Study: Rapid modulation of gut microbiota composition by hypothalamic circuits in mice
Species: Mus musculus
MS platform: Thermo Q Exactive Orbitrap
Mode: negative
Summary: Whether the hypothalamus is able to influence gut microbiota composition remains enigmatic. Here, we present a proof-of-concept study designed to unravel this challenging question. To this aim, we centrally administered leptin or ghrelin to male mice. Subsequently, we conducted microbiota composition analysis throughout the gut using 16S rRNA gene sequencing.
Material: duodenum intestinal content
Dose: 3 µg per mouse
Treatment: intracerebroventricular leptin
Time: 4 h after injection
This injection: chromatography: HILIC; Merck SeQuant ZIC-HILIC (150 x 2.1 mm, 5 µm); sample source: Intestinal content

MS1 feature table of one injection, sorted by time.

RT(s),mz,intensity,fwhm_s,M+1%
518,557.3309,1.0e5,16,-
518,229.9374,7.0e4,20,-
518,447.2275,6.6e4,16,-
518,144.0677,5.4e4,32,-
518,100.0049,4.4e4,20,-
518,136.0524,3.6e4,32,-
518,182.9224,3.2e4,16,-
518,121.0420,3.1e4,19,-
521,68.9958,5.8e5,26,-
521,482.2981,4.8e5,10,-
521,578.2465,4.4e5,13,-
521,496.2734,2.8e5,13,-
521,80.9656,2.1e5,10,-
521,451.2329,1.8e5,13,-
521,391.1989,1.7e5,20,-
521,522.2693,1.3e5,10,-
521,146.9397,8.6e4,26,-
521,289.6171,8.4e4,13,-
521,116.9085,5.1e4,23,-
521,585.2681,4.7e4,13,-
521,122.0260,4.3e4,42,-
521,94.0053,3.9e4,29,-
521,129.0319,3.4e4,29,-
521,136.0357,2.7e4,23,-
524,425.1982,3.2e5,10,-
524,237.1013,3.0e5,20,-
524,424.2050,2.0e5,10,-
524,354.1258,2.0e5,16,-
524,300.1351,1.4e5,10,-
524,513.3035,1.1e5,20,-
524,624.3741,5.9e4,16,-
528,316.1878,4.7e5,13,-
528,343.1987,4.7e5,13,-
528,352.1645,3.8e5,13,-
528,91.0273,2.8e5,30,-
528,500.2711,1.7e5,20,-
528,124.0164,1.6e5,16,-
528,381.1722,1.0e5,23,-
528,125.0368,3.7e4,29,-
531,429.2354,5.3e5,13,-
531,233.0967,5.0e5,10,-
531,413.2405,3.8e5,13,-
531,443.2510,2.9e5,20,-
531,379.1752,2.8e5,30,-
531,440.2511,2.2e5,13,-
531,174.0466,1.3e5,13,-
531,176.0436,8.8e4,10,-
531,242.0784,8.2e4,13,-
531,390.1704,5.7e4,13,-
531,138.0321,4.9e4,39,-
534,70.9461,6.7e5,10,-
534,602.3014,5.9e5,13,-
534,393.1912,5.0e5,13,13
534,498.2921,4.9e5,13,-
534,416.1782,4.0e5,13,30
534,181.0726,3.7e5,26,-
534,295.6090,3.4e5,16,-
534,508.2537,3.2e5,13,-
534,425.1630,2.9e5,10,-
534,211.0021,2.8e5,13,-
534,304.1335,2.7e5,13,-
534,453.2121,2.4e5,13,-
534,340.1105,2.4e5,17,-
534,472.2772,2.4e5,13,-
534,192.0344,2.3e5,33,-
534,248.0344,1.9e5,16,-
534,245.0069,1.8e5,13,-
534,389.1864,1.6e5,13,-
534,497.0755,1.4e5,10,-
534,194.0135,9.6e4,30,-
534,212.9991,9.3e4,59,-
534,204.0306,8.8e4,30,-
534,88.9886,4.2e4,23,-
538,182.9973,1.5e5,87,-
538,473.2621,1.1e5,20,-
538,205.0358,6.3e4,33,-
538,91.0228,5.7e4,55,-
541,514.2840,5.4e5,55,30
541,90.9857,5.3e4,97,-
544,267.1114,5.6e5,13,-
544,457.1857,2.2e5,20,-
544,552.2842,2.1e5,20,-
544,387.1713,7.7e4,16,-
544,394.1753,7.4e4,23,-
544,472.1758,7.2e4,16,-
544,84.9765,7.1e4,19,-
547,428.2515,5.4e5,13,-
547,431.2512,3.7e5,13,-
547,180.0344,3.5e5,10,-
547,288.9751,3.4e5,20,-
547,538.3139,3.3e5,10,-
547,467.2275,3.2e5,13,-
547,90.9806,2.9e5,68,-
547,464.2280,2.1e5,16,27
547,217.1197,2.0e5,10,-
547,328.1877,1.7e5,19,-
547,389.1679,1.5e5,13,-
547,320.1383,1.4e5,16,-
547,284.1614,1.4e5,26,-
547,310.1352,1.1e5,36,-
